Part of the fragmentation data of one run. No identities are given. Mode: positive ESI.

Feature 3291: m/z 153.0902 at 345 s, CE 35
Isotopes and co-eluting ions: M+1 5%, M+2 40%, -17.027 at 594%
(59.0603 1000)

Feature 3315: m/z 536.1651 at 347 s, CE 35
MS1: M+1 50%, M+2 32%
(299.0622 1000)
(281.0514 326)
(149.0449 258)
(503.1080 255)
(344.9769 210)
(167.0553 196)
(415.0374 189)
(359.0291 94)
(73.0467 90)
(519.1394 84)

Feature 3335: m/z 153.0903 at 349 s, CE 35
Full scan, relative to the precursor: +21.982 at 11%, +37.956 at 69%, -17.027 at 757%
(59.0603 1000)

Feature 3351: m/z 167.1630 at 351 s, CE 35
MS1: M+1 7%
(121.0842 1000)
(167.1631 497)
(121.1576 224)
(104.0576 195)
(126.1364 49)
(79.0542 33)
(108.0525 33)
(61.0918 30)
(109.1099 28)
(94.0734 27)

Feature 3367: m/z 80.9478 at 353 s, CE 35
(54.0339 1000)
(80.9479 795)
(62.0886 747)
(53.0386 525)
(79.0542 491)
(52.9744 475)

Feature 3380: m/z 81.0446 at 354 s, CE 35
(54.0338 1000)
(62.0886 640)
(81.0446 576)
(71.9744 359)

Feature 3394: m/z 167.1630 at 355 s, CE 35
(121.0843 1000)
(104.0576 210)
(167.1632 152)
(121.1577 73)
(94.0732 32)
(132.0526 23)
(79.0542 18)
(108.0526 17)
(92.0575 15)
(126.1366 14)

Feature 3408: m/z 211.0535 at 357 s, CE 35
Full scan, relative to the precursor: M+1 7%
(211.0537 1000)
(151.1230 107)
(119.9572 71)
(134.9724 48)
(193.1333 42)
(157.8253 28)
(103.0455 27)

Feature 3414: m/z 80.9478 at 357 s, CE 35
(54.0338 1000)
(80.9477 653)
(62.0886 531)
(53.0385 477)
(69.0315 358)

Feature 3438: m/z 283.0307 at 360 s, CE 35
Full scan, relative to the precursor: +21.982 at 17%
(82.0410 1000)
(137.8782 991)
(280.0135 948)
(192.0616 931)
(89.0598 873)
(169.1328 855)
(233.8704 854)
(279.7908 833)
(245.2080 824)

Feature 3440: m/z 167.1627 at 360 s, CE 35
(121.0842 1000)
(104.0576 199)
(94.0732 29)
(132.0525 23)
(167.1631 22)
(108.0525 17)
(92.0575 17)
(79.0542 16)
(121.1575 11)

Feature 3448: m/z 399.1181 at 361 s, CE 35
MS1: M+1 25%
(211.0539 1000)
(205.9519 89)
(358.0317 42)
(399.1175 19)
(352.9481 17)

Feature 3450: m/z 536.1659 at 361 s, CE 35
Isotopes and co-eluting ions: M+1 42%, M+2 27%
(299.0623 1000)
(281.0516 322)
(149.0450 271)
(503.1092 262)
(344.9771 198)
(415.0378 186)
(167.0554 179)
(73.0467 111)
(359.0292 109)
(91.0572 83)

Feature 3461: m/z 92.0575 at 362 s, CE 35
(92.0575 1000)
(66.0419 125)
(65.0386 50)
(51.0184 44)

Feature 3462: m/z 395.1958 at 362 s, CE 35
(121.0843 1000)
(348.9521 712)
(330.9431 554)
(365.2756 408)
(229.0037 392)
(92.1251 330)
(75.9753 300)

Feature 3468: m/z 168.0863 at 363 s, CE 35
(122.0876 1000)
(105.0611 200)
(121.0844 154)
(104.0577 41)
(133.0560 29)
(95.0766 26)
(109.0559 16)
(80.0576 15)
(94.0733 13)
(93.0610 11)

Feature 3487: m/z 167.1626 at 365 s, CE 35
(121.0844 1000)
(104.0577 201)
(167.1634 31)
(94.0733 27)
(132.0527 20)
(108.0526 17)
(121.1577 17)
(92.0576 15)
(79.0543 15)

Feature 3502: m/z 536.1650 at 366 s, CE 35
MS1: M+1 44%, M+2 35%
(299.0622 1000)
(281.0514 360)
(149.0448 267)
(503.1089 241)
(167.0554 196)
(344.9770 180)
(415.0375 168)
(73.0467 104)
(359.0290 95)
(225.0433 73)

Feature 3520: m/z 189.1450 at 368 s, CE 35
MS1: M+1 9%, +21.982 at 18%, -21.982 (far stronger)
(130.9774 1000)
(171.1346 781)
(172.0039 746)
(171.0587 690)
(189.1453 679)
(87.0442 638)
(170.1285 485)
(172.9280 290)
(118.0373 286)

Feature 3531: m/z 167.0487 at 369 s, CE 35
(121.0843 1000)
(104.0576 204)
(121.1577 83)
(94.0733 31)
(132.0526 23)
(108.0526 18)
(126.1366 16)
(79.0542 16)
(92.0576 14)

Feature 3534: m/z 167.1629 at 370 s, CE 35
(121.0843 1000)
(167.1633 183)
(104.0576 175)
(121.1576 88)
(132.0526 24)
(94.0732 24)
(126.1366 17)
(108.0526 17)
(92.0575 13)
(79.0542 12)

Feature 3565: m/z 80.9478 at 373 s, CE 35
(80.9477 1000)
(62.0886 836)
(54.0338 774)
(53.0385 749)
(79.0544 544)

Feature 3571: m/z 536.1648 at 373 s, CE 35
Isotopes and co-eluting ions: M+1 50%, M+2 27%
(299.0622 1000)
(281.0514 353)
(149.0449 306)
(503.1087 300)
(344.9770 202)
(167.0553 197)
(415.0374 194)
(359.0294 122)
(519.1400 107)
(73.0467 93)

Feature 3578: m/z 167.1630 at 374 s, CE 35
(121.0842 1000)
(167.1632 237)
(104.0576 212)
(121.1576 116)
(94.0733 30)
(126.1366 20)
(79.0543 20)
(132.0527 19)
(108.0526 18)
(92.0576 13)

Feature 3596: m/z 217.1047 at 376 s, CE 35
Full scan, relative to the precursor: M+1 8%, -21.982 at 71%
(217.1048 1000)
(176.0663 153)
(199.0900 61)
(93.8566 46)
(92.9442 44)
(144.1015 44)
(89.0798 44)
(68.8998 39)
(90.0861 39)

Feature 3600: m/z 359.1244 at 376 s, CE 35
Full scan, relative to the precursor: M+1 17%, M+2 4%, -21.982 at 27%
(359.1251 1000)
(189.0051 88)
(341.1147 38)
(222.0742 35)
(239.1008 23)
(273.9828 19)
(133.9826 18)
(325.9208 9)
(61.9638 8)
(182.8936 8)

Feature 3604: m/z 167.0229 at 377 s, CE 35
(121.0842 1000)
(104.0576 179)
(121.1576 53)
(62.9817 37)
(94.0732 27)
(167.0230 24)
(132.0525 20)
(108.0525 18)
(79.0541 15)
(92.0575 14)

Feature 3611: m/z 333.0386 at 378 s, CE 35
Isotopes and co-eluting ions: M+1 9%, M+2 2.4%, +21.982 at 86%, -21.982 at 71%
(189.0051 1000)
(228.9978 294)
(333.0392 170)
(62.9818 36)
(167.0230 29)

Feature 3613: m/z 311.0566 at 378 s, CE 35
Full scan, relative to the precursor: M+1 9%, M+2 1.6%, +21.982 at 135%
(189.0052 1000)
(62.9816 20)
(167.0229 16)

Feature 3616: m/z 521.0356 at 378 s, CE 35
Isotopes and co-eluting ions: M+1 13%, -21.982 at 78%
(189.0052 1000)
(521.0369 676)
(355.0213 115)

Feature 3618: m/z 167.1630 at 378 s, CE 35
(121.0842 1000)
(104.0576 216)
(167.1631 102)
(62.9817 98)
(121.1576 40)
(94.0732 30)
(132.0526 25)
(79.0542 20)
(108.0525 20)
(92.0575 15)

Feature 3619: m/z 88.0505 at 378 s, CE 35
(88.0506 1000)
(58.0651 127)
(70.0650 113)
(67.0393 70)

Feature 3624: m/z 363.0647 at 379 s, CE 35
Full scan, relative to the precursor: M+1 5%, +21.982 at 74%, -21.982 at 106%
(189.0051 1000)
(219.0314 930)
(363.0655 685)
(167.0229 389)
(259.0240 224)
(62.9816 54)
(197.0494 43)
(201.0374 21)
(345.0807 15)
(108.0182 10)

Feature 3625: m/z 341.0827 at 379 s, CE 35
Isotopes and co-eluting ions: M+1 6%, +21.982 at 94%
(189.0052 1000)
(219.0315 575)
(209.0787 12)
(197.0495 11)

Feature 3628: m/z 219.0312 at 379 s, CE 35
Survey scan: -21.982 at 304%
(219.0315 1000)
(176.1520 30)
(140.1105 26)
(120.1350 23)

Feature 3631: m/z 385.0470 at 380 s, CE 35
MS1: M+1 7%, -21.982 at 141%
(189.0052 1000)
(385.0472 645)
(219.0314 147)
(62.9817 12)
(211.0135 11)

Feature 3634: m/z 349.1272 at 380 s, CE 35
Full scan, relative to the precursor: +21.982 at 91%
(197.0495 1000)
(214.0453 17)
(179.0388 12)

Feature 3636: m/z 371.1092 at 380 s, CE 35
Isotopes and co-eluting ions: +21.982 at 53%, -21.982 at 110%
(219.0315 1000)
(285.0109 15)
(73.0467 14)
(91.0572 13)

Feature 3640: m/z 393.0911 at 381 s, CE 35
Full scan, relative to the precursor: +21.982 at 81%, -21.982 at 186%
(219.0316 1000)
(197.0496 693)
(393.0921 457)
(276.9905 22)
(125.0963 11)
(259.0238 10)

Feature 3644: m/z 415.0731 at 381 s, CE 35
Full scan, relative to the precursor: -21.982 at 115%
(219.0315 1000)
(415.0736 669)
(119.0857 20)
(374.9490 16)
(392.9582 15)
(350.9480 14)
(344.9778 14)
(332.9363 13)

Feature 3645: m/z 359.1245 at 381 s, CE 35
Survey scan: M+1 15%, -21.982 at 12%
(359.1251 1000)
(219.0314 78)
(222.0740 36)
(341.1142 35)
(239.1010 19)
(221.0898 18)
(189.0048 6)
(185.1788 5)

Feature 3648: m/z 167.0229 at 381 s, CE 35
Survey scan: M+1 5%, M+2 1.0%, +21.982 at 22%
(121.0843 1000)
(104.0577 222)
(62.9817 58)
(167.0231 34)
(94.0733 31)
(132.0527 21)
(79.0542 20)
(92.0576 17)
(108.0525 17)
(121.1577 16)

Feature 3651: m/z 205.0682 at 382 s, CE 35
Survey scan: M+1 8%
(205.0684 1000)
(149.6259 62)
(178.2850 56)
(149.5946 52)
(149.6051 39)
(149.6163 37)
(168.2899 37)
(149.6356 34)
(128.3631 31)
(165.2159 30)

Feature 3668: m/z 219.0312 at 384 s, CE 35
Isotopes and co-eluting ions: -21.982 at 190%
(219.0315 1000)
(193.1043 22)
(78.1141 19)
(214.0314 18)

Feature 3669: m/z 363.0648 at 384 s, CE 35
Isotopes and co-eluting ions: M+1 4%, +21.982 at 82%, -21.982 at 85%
(189.0053 1000)
(219.0316 971)
(363.0656 582)
(167.0231 344)
(259.0243 197)
(62.9818 65)
(197.0496 46)
(201.0375 34)
(104.9924 24)
(345.0809 20)

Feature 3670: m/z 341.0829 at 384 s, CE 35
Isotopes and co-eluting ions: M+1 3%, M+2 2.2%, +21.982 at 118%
(189.0051 1000)
(219.0315 610)
(197.0494 21)
(209.0796 20)
(62.9817 17)
(266.9923 16)
(231.9964 15)
(218.0387 15)
(69.0680 15)
(61.0779 15)

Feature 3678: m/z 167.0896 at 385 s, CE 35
(121.0842 1000)
(104.0576 200)
(94.0732 37)
(62.9817 31)
(167.0897 27)
(132.0525 20)
(126.0219 20)
(79.0541 19)
(108.0525 17)
(92.0575 15)

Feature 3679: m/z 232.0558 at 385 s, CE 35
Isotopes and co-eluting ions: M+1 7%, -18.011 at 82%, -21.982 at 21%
(214.0453 1000)
(62.9817 385)
(196.0353 66)
(89.0480 36)

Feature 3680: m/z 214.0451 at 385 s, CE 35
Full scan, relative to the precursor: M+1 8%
(214.0454 1000)
(62.9817 894)
(196.0348 304)
(121.0301 111)
(89.0850 88)
(93.1038 82)
(115.1075 79)

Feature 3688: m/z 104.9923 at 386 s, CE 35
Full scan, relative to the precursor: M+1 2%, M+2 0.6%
(58.0651 1000)
(64.0157 811)
(95.0492 512)
(60.0808 259)

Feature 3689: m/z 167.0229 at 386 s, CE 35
(121.0843 1000)
(104.0577 189)
(126.0221 31)
(62.9817 30)
(94.0733 27)
(132.0526 22)
(167.0231 21)
(79.0543 21)
(108.0526 16)
(150.0223 10)

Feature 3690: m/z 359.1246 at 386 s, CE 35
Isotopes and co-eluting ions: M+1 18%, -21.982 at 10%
(359.1251 1000)
(219.0313 124)
(222.0739 38)
(341.1140 32)
(189.0051 26)
(239.1011 19)
(276.9901 16)
(221.0895 14)
(111.1530 12)
(109.0783 11)

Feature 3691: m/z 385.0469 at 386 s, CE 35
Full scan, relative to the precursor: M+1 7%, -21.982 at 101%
(189.0051 1000)
(385.0473 615)
(219.0314 147)
(324.9208 54)
(215.0488 48)
(62.9818 32)
(325.0176 28)
(217.1052 28)
(128.9535 26)
(211.0120 22)

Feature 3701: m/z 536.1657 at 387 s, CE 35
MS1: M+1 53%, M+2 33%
(299.0622 1000)
(281.0515 345)
(149.0449 295)
(503.1085 227)
(344.9768 211)
(167.0553 199)
(415.0374 155)
(73.0467 113)
(283.0306 83)
(359.0289 79)

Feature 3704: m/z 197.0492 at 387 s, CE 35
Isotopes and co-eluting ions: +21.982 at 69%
(197.0494 1000)
(137.1075 263)
(132.9582 208)
(155.9744 198)
(179.1180 132)
(62.9817 87)
(162.8610 75)

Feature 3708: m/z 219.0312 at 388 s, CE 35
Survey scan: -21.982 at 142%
(219.0313 1000)
(184.2220 75)
(181.8684 68)
(193.0442 64)

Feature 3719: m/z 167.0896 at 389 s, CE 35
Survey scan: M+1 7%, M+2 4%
(121.0841 1000)
(104.0575 214)
(126.0219 71)
(94.0731 30)
(79.0541 26)
(167.0898 24)
(108.0524 19)
(92.0574 18)
(108.0113 18)
(132.0524 16)

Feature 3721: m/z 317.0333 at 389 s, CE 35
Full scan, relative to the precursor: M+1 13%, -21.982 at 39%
(214.0457 1000)
(235.0056 190)
(88.0970 147)
(84.8716 144)
(62.9819 143)
(217.7880 141)
(150.9897 139)
(266.2589 131)
(129.1000 126)

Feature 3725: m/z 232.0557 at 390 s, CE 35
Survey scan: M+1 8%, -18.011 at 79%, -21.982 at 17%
(214.0455 1000)
(62.9818 695)
(67.9061 316)
(74.0654 308)
(131.1059 296)
(66.0814 275)
(129.9137 271)

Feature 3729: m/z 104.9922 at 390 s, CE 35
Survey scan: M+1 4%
(58.0652 1000)
(60.0808 474)
(64.0158 362)
(95.0495 221)

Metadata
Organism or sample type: Homo sapiens
Acquired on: Thermo Orbitrap Fusion Lumos Tribrid
Material: pre-infusion CD19 CAR-T cells
Clinical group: leukemia
Method: HILIC positive mode
Sample: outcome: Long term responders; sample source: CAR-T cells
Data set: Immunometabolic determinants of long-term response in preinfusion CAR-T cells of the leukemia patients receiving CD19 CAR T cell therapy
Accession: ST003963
